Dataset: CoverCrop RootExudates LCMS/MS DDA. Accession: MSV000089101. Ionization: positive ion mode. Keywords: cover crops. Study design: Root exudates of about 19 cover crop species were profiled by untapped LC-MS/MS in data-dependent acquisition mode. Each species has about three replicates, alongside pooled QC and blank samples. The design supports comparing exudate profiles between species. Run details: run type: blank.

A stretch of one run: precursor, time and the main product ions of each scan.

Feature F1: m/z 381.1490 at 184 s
strong (>30%): 100.1133 123.0840 149.1125 155.0785 259.1424 266.1696 320.1688 345.1570 346.2114 363.1769

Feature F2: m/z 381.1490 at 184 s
strong (>30%): 100.1135 112.1110 320.1736 338.1763 363.1789
medium (5-30%): 193.1340 324.1988 345.2184 363.1674 364.1467

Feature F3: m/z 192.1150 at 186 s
strong (>30%): 110.0702 110.0779 131.0724 135.1051
medium (5-30%): 81.0448 121.0896 131.0805 133.0270 134.1000 145.1008

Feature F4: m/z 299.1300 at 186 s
strong (>30%): 91.0528 93.0703 112.1139 121.0696 180.1041 198.1118
medium (5-30%): 89.0616 95.0892 109.0638 125.0612

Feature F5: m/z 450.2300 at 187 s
strong (>30%): 130.0544 171.0718 171.0822 233.1205 264.1967 339.1536 351.1433 351.1579 391.1682 450.2254

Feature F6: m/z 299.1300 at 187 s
strong (>30%): 89.0599 91.0551 93.0734 95.0886 111.0841 112.1158 121.0648 121.0998 180.1019 198.1141

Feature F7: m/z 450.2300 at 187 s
strong (>30%): 136.0824 143.0811 171.0820 200.0683 267.1618 314.1272 315.1389 346.1628 432.2924 433.1833

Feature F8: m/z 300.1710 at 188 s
strong (>30%): 89.0591
medium (5-30%): 89.0667 109.0673 111.0845 112.1156 113.0592 123.0814 133.0845 169.0882 212.1338

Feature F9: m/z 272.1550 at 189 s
strong (>30%): 112.1127
medium (5-30%): 113.1173 125.0298 145.0106 149.1269 150.0934 175.0977 198.0956 210.1109 257.1072

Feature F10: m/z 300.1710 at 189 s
strong (>30%): 89.0595
medium (5-30%): 83.0486 109.0633 109.0696 112.1156 113.0628 113.1169 122.1006 133.0850 137.0607

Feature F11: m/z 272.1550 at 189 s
strong (>30%): 99.0086 112.1134 256.0979
medium (5-30%): 112.1218 113.1215 132.0700 155.0969 202.0586 228.0456 257.1036

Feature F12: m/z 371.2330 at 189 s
strong (>30%): 114.0912
medium (5-30%): 109.0698 114.0997 115.0993 128.0691 210.1491 210.1800 224.1388 227.1722 227.1847
